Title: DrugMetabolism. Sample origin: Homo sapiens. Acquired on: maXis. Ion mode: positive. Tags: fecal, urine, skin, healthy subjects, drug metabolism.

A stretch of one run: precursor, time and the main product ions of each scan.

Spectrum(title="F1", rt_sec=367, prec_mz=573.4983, peaks={95.090: 121, 101.099: 105, 190.171: 78, 207.129: 70, 258.084: 86, 261.107: 48, 271.172: 54, 280.846: 51, 286.100: 86, 293.262: 89, 297.263: 65, 300.265: 89, 321.237: 70, 403.229: 59, 454.218: 59, 457.242: 54, 457.331: 102, 465.225: 102, 469.095: 57, 480.329: 48, 515.787: 57, 525.986: 65, 553.456: 59, 571.113: 78, 571.280: 118, 571.429: 108, 571.479: 81, 573.496: 999})

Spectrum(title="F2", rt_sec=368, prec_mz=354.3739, peaks={127.058: 55, 128.118: 57, 149.132: 73, 167.037: 67, 194.140: 79, 284.304: 112, 296.305: 98, 313.314: 124, 332.331: 53, 332.878: 55, 352.210: 43, 352.365: 106, 354.376: 999})

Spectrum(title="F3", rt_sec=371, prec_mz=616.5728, peaks={188.903: 177, 190.899: 155, 225.930: 177, 245.943: 177, 289.948: 287, 290.923: 226, 321.961: 155, 328.081: 353, 331.962: 177, 337.236: 155, 339.251: 381, 382.749: 160, 386.160: 166, 393.972: 177, 399.830: 160, 402.724: 177, 413.971: 182, 473.224: 166, 484.865: 243, 487.187: 155, 540.006: 795, 558.011: 999, 559.524: 254, 573.497: 182, 601.481: 193, 601.974: 155, 613.326: 171, 613.479: 237})

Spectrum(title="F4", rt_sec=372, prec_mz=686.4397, peaks={80.947: 135, 211.059: 166, 213.985: 217, 216.936: 166, 268.823: 181, 286.088: 145, 288.986: 181, 313.902: 129, 315.104: 145, 335.155: 166, 345.980: 140, 346.872: 129, 405.022: 160, 428.744: 160, 434.980: 140, 459.426: 166, 463.098: 140, 483.734: 155, 504.686: 166, 517.433: 140, 552.989: 135, 651.233: 150, 651.423: 140, 651.530: 166, 664.999: 176, 683.217: 145, 683.438: 171, 686.442: 999})

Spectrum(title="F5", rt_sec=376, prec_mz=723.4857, peaks={496.275: 32, 551.333: 54, 607.395: 41, 663.452: 116, 664.460: 50, 685.434: 999, 686.441: 387, 687.429: 47})

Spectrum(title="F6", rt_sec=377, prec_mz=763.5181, peaks={101.070: 999, 216.924: 109, 219.914: 64, 236.837: 54, 249.856: 64, 254.917: 88, 279.085: 92, 286.881: 64, 288.002: 50, 364.213: 50, 374.806: 52, 397.230: 66, 400.825: 64, 417.229: 78, 458.169: 64, 464.690: 76, 515.667: 66, 528.003: 90, 566.980: 50, 574.051: 52, 596.905: 50, 639.234: 62, 644.003: 80, 664.501: 52, 685.427: 78, 720.524: 69, 759.730: 57, 761.564: 66})

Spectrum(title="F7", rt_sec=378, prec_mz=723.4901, peaks={495.270: 52, 551.326: 68, 607.400: 55, 663.456: 152, 664.452: 55, 685.436: 999, 686.439: 310})

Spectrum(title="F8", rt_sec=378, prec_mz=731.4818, peaks={158.962: 86, 175.086: 76, 190.901: 124, 234.987: 78, 240.854: 95, 247.943: 95, 254.825: 167, 270.969: 76, 319.033: 84, 364.997: 81, 366.199: 108, 396.787: 84, 409.737: 105, 423.974: 89, 432.688: 81, 456.864: 78, 514.858: 81, 533.855: 95, 551.330: 70, 562.922: 78, 669.331: 73, 675.398: 76, 686.436: 570, 686.603: 70, 687.445: 999, 688.456: 343, 728.323: 89, 728.466: 92})

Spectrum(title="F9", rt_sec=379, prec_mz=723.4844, peaks={495.269: 32, 551.329: 50, 607.377: 42, 663.450: 171, 664.451: 50, 685.434: 999, 686.439: 294, 687.445: 59})

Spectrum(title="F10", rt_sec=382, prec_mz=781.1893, peaks={80.947: 69, 115.087: 223, 118.084: 140, 124.086: 81, 169.062: 100, 184.068: 86, 225.052: 132, 250.918: 83, 354.987: 88, 371.088: 145, 372.102: 130, 374.118: 105, 402.955: 78, 419.747: 98, 433.083: 88, 456.883: 103, 480.720: 76, 509.718: 71, 528.676: 86, 602.293: 78, 614.478: 86, 616.958: 118, 649.007: 81, 652.727: 88, 667.570: 73, 678.889: 83, 697.547: 81, 781.188: 999})

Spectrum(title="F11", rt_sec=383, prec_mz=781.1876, peaks={115.988: 23, 124.052: 22, 142.904: 26, 218.926: 27, 268.004: 37, 281.059: 26, 284.849: 24, 296.918: 27, 298.086: 40, 299.060: 33, 300.068: 23, 300.799: 22, 355.069: 74, 356.070: 52, 357.066: 55, 372.097: 81, 373.106: 115, 431.087: 85, 445.124: 60, 446.127: 23, 447.126: 32, 539.512: 26, 551.321: 24, 592.930: 25, 593.256: 24, 654.384: 25, 742.196: 23, 781.188: 999})

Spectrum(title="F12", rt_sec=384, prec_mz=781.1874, peaks={107.967: 22, 118.122: 30, 191.032: 22, 297.090: 25, 300.062: 32, 333.892: 32, 342.767: 33, 355.078: 48, 356.070: 39, 357.065: 75, 359.031: 37, 371.096: 46, 372.107: 32, 373.101: 102, 374.113: 43, 390.105: 28, 431.091: 23, 446.126: 50, 447.128: 46, 449.119: 35, 520.146: 31, 559.520: 27, 608.279: 23, 617.485: 26, 699.924: 30, 770.985: 23, 777.912: 30, 781.190: 999})

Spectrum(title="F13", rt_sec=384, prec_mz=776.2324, peaks={135.013: 107, 223.069: 285, 263.985: 118, 267.011: 105, 281.052: 362, 297.080: 279, 299.069: 669, 300.074: 105, 301.059: 118, 316.969: 105, 341.019: 113, 342.023: 126, 355.072: 999, 356.041: 134, 356.070: 137, 358.065: 215, 359.027: 457, 371.103: 623, 372.098: 279, 373.095: 172, 374.092: 285, 429.094: 113, 430.098: 145, 445.119: 354, 503.111: 263, 550.485: 115, 605.628: 113, 719.558: 137})

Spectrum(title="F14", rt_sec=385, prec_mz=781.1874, peaks={107.965: 38, 116.107: 39, 124.086: 50, 184.075: 61, 223.065: 47, 284.812: 43, 285.016: 38, 299.072: 56, 310.886: 39, 355.073: 60, 356.071: 91, 358.065: 36, 371.018: 36, 371.108: 84, 372.089: 44, 373.100: 122, 386.857: 43, 392.920: 38, 403.971: 38, 429.092: 34, 437.229: 35, 447.125: 34, 503.126: 38, 664.460: 52, 700.800: 35, 704.409: 46, 779.517: 40, 781.187: 999})

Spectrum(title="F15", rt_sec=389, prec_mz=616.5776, peaks={76.994: 161, 90.976: 170, 180.878: 161, 211.953: 166, 212.914: 213, 225.931: 147, 226.906: 218, 267.937: 194, 269.094: 147, 281.845: 194, 286.092: 170, 292.917: 185, 305.019: 156, 306.089: 175, 309.127: 166, 330.003: 137, 379.101: 189, 393.981: 194, 414.973: 189, 415.974: 379, 429.793: 199, 442.894: 251, 465.011: 156, 475.984: 213, 504.957: 142, 540.010: 999, 558.031: 469, 610.662: 147})

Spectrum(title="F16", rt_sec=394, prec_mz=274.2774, peaks={219.059: 105, 228.997: 62, 232.152: 59, 267.972: 99, 274.274: 999})

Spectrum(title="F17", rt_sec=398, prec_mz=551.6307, peaks={80.945: 62, 90.973: 71, 133.984: 60, 140.905: 92, 213.980: 56, 216.925: 69, 217.081: 60, 243.129: 56, 247.129: 107, 251.170: 96, 263.110: 86, 282.057: 84, 298.348: 109, 305.053: 105, 308.022: 118, 354.274: 75, 359.766: 60, 380.866: 79, 381.302: 73, 383.016: 58, 383.902: 58, 402.103: 64, 405.391: 71, 426.948: 79, 469.390: 56, 548.358: 105, 549.378: 69, 551.631: 999})

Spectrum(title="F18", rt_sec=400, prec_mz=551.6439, peaks={90.974: 999, 195.065: 636, 198.869: 568, 208.891: 772, 213.977: 726, 215.042: 954, 225.875: 568, 242.840: 522, 273.788: 772, 283.282: 840, 298.352: 772, 299.353: 522, 309.282: 908, 320.984: 590, 331.839: 477, 351.999: 704, 362.996: 500, 407.987: 726, 421.980: 749, 427.153: 840, 457.902: 659, 479.473: 568, 483.137: 568, 492.088: 817, 497.003: 477, 514.373: 568, 549.007: 590, 550.075: 613})

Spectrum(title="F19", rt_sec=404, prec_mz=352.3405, peaks={75.024: 227, 81.067: 73, 91.056: 79, 93.034: 325, 97.099: 51, 99.060: 140, 105.065: 57, 119.088: 95, 125.132: 51, 127.096: 160, 129.105: 93, 145.100: 122, 158.967: 75, 183.141: 47, 217.202: 47, 224.882: 47, 242.234: 47, 245.220: 55, 255.054: 63, 278.328: 95, 294.937: 77, 327.314: 65, 329.327: 999, 330.319: 59, 331.319: 67, 347.303: 49, 348.336: 67, 352.343: 640})

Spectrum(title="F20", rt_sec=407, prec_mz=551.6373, peaks={110.001: 53, 175.010: 214, 206.902: 88, 208.906: 85, 229.040: 118, 242.842: 77, 273.967: 83, 281.295: 115, 282.283: 69, 296.299: 99, 298.352: 85, 299.354: 93, 313.274: 64, 316.187: 72, 322.160: 88, 332.150: 69, 377.058: 59, 392.229: 59, 392.974: 72, 404.204: 107, 467.716: 72, 467.965: 77, 484.692: 53, 509.021: 80, 518.177: 91, 549.356: 109, 550.010: 61, 551.632: 999})

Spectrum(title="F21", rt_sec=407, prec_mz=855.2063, peaks={152.043: 51, 206.900: 50, 223.068: 110, 225.058: 79, 269.865: 61, 281.047: 74, 299.070: 52, 324.988: 47, 341.029: 50, 355.070: 97, 356.071: 70, 357.071: 121, 358.063: 72, 360.031: 61, 371.102: 135, 372.104: 77, 373.104: 198, 375.079: 46, 427.920: 64, 429.087: 91, 430.092: 58, 431.088: 107, 445.115: 58, 474.010: 59, 519.286: 52, 851.253: 65, 852.221: 82, 855.210: 999})

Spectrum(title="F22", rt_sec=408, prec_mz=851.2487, peaks={101.074: 139, 167.058: 120, 190.906: 109, 230.035: 133, 250.181: 144, 285.044: 130, 297.086: 168, 299.069: 120, 300.064: 168, 341.016: 165, 343.017: 152, 355.072: 999, 356.071: 514, 357.078: 184, 359.029: 242, 371.108: 743, 372.102: 397, 373.103: 370, 400.740: 115, 429.090: 384, 430.085: 250, 431.112: 109, 445.121: 493, 446.114: 157, 447.116: 253, 448.136: 141, 503.101: 189, 637.841: 173})

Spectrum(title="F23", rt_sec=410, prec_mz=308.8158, peaks={80.946: 999, 82.934: 94, 90.977: 113, 138.906: 58, 140.847: 73, 140.907: 107, 148.972: 70, 181.085: 64, 195.081: 79, 235.059: 79, 293.242: 88, 307.158: 207, 307.210: 104})

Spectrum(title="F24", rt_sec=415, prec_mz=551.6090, peaks={80.946: 999, 118.969: 345, 158.963: 804, 180.894: 345, 184.889: 482, 213.181: 287, 216.927: 379, 242.114: 390, 261.820: 402, 269.040: 413, 274.853: 310, 314.312: 448, 320.902: 425, 327.189: 276, 335.928: 390, 338.758: 310, 380.925: 367, 386.992: 287, 387.184: 310, 390.970: 276, 427.103: 287, 446.805: 321, 471.840: 310, 490.346: 310, 505.887: 356, 506.278: 345, 513.462: 345, 548.349: 402})

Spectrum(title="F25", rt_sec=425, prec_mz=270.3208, peaks={115.961: 589, 136.822: 640, 139.987: 589, 186.223: 999, 187.162: 897, 255.123: 487})

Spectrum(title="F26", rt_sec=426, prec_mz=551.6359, peaks={80.945: 83, 126.976: 110, 135.001: 70, 136.047: 68, 175.006: 91, 184.887: 96, 216.925: 412, 223.885: 146, 274.960: 110, 295.150: 78, 298.346: 73, 299.357: 99, 322.994: 86, 330.892: 96, 342.776: 120, 372.171: 78, 379.998: 91, 382.699: 83, 385.243: 76, 387.207: 94, 416.796: 91, 430.273: 65, 435.199: 70, 467.163: 73, 468.756: 91, 471.798: 96, 549.339: 70, 551.632: 999})

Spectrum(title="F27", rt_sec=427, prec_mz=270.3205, peaks={124.085: 62, 184.887: 58, 204.978: 47, 270.317: 999})

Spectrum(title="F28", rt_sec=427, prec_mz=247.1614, peaks={80.949: 125, 85.989: 70, 124.087: 999, 125.055: 62, 125.105: 53, 148.064: 77, 148.088: 233, 152.971: 96, 165.109: 96, 189.120: 211, 190.118: 62, 200.185: 86, 206.915: 58})

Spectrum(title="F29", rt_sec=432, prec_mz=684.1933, peaks={119.957: 163, 196.868: 132, 208.895: 159, 226.040: 136, 239.101: 288, 241.092: 132, 254.821: 194, 256.895: 202, 268.000: 167, 268.961: 140, 283.039: 136, 299.057: 159, 307.927: 128, 320.997: 140, 348.914: 194, 355.077: 194, 359.028: 389, 361.019: 299, 393.187: 148, 400.967: 136, 429.086: 999, 430.096: 614, 431.083: 327, 433.768: 152, 459.214: 148, 489.875: 218, 569.380: 171, 681.416: 187})

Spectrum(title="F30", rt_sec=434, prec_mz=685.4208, peaks={183.961: 549, 212.046: 493, 216.920: 901, 223.086: 633, 225.042: 577, 233.916: 507, 239.095: 535, 240.094: 577, 257.962: 465, 276.878: 521, 283.982: 549, 285.012: 478, 287.912: 521, 295.021: 690, 341.015: 915, 359.031: 999, 360.799: 507, 361.974: 478, 363.008: 844, 397.951: 648, 399.015: 507, 429.086: 633, 430.091: 915, 467.674: 478, 491.057: 493, 621.108: 633, 681.992: 704, 683.427: 901})

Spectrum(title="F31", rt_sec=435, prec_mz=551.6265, peaks={80.945: 53, 90.974: 76, 128.950: 78, 156.988: 55, 161.019: 53, 166.061: 74, 187.898: 69, 197.931: 57, 198.079: 63, 216.925: 129, 256.803: 67, 267.878: 55, 272.965: 69, 279.882: 133, 296.338: 96, 298.359: 69, 306.848: 76, 309.243: 61, 347.917: 72, 382.904: 67, 387.083: 71, 413.156: 61, 450.753: 55, 501.953: 71, 510.997: 63, 534.980: 69, 549.624: 69, 551.631: 999})

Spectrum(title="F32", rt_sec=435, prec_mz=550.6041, peaks={82.944: 575, 122.936: 999, 142.932: 575, 147.997: 799, 203.051: 599, 206.896: 774, 216.100: 724, 216.920: 699, 248.890: 774, 252.877: 824, 257.044: 649, 260.829: 724, 276.875: 625, 282.282: 599, 315.102: 675, 324.125: 749, 327.172: 699, 352.911: 575, 368.821: 599, 373.807: 675, 380.662: 525, 382.821: 549, 437.291: 575, 476.882: 724, 492.982: 599, 494.108: 675, 494.985: 649, 510.787: 649})

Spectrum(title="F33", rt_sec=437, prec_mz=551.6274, peaks={80.946: 283, 82.943: 46, 117.959: 52, 190.902: 94, 190.930: 52, 226.960: 123, 258.106: 90, 258.804: 54, 263.126: 69, 266.850: 73, 294.173: 71, 298.342: 241, 315.084: 60, 316.900: 62, 353.078: 50, 359.057: 69, 362.825: 52, 370.784: 85, 383.184: 50, 385.922: 48, 396.308: 54, 402.822: 52, 416.772: 71, 420.165: 52, 448.062: 54, 495.356: 65, 538.305: 50, 551.633: 999})

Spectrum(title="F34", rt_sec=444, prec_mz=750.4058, peaks={125.980: 89, 196.872: 97, 208.893: 72, 219.096: 97, 226.958: 230, 258.931: 105, 271.073: 82, 293.022: 82, 316.072: 87, 321.258: 64, 338.959: 74, 362.274: 74, 463.796: 72, 491.028: 74, 577.917: 79, 587.563: 84, 614.827: 72, 618.640: 66, 637.487: 72, 693.356: 345, 695.347: 135, 696.358: 79, 709.380: 999, 710.388: 440, 711.333: 84, 711.386: 460, 712.371: 125, 713.388: 100})

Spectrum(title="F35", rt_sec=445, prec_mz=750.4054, peaks={90.973: 58, 118.970: 56, 128.952: 56, 175.034: 78, 184.875: 76, 191.040: 76, 226.957: 210, 262.823: 52, 301.202: 92, 327.953: 130, 362.924: 84, 386.727: 54, 420.822: 66, 437.197: 70, 449.127: 58, 509.863: 52, 631.432: 76, 653.316: 62, 693.353: 104, 695.351: 104, 703.996: 72, 709.261: 88, 709.380: 999, 710.385: 274, 711.366: 284, 712.368: 110, 714.562: 72, 747.519: 70})

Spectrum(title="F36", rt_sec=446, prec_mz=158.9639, peaks={90.976: 999, 116.979: 97, 143.038: 84})

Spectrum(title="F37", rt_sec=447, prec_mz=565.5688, peaks={80.945: 96, 158.966: 137, 163.017: 90, 178.972: 82, 206.893: 119, 226.950: 300, 227.024: 96, 252.882: 73, 264.856: 76, 281.299: 207, 282.282: 999, 283.288: 105, 289.910: 82, 299.308: 175, 309.332: 242, 310.310: 550, 311.306: 93, 327.337: 172, 352.902: 117, 362.920: 248, 426.757: 67, 427.143: 84, 430.915: 122, 438.776: 67, 448.796: 73, 495.822: 79, 563.380: 131, 565.575: 670})

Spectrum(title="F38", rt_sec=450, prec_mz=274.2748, peaks={84.956: 19, 88.072: 134, 128.967: 30, 130.900: 33, 146.890: 41, 158.892: 99, 173.869: 29, 175.902: 37, 176.905: 102, 178.900: 36, 193.880: 36, 206.911: 28, 218.870: 36, 226.914: 20, 228.867: 31, 235.870: 55, 239.892: 20, 244.886: 51, 250.895: 37, 255.245: 36, 256.263: 107, 258.863: 29, 268.915: 68, 269.889: 36, 270.842: 18, 270.900: 32, 271.859: 30, 274.277: 999})

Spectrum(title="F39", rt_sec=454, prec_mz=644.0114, peaks={144.925: 58, 162.922: 53, 207.897: 91, 325.793: 72, 327.712: 53, 330.817: 72, 425.831: 89, 434.697: 43, 451.781: 67, 501.189: 168, 511.668: 62, 526.648: 72, 531.237: 96, 544.717: 67, 555.978: 122, 558.635: 55, 562.644: 77, 624.185: 65, 644.012: 999})

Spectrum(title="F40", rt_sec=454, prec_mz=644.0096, peaks={266.929: 75, 290.875: 58, 330.814: 75, 362.826: 56, 421.751: 77, 468.146: 58, 527.699: 97, 530.657: 114, 541.770: 111, 568.674: 68, 577.733: 73, 589.627: 48, 613.198: 65, 619.511: 104, 644.008: 999})
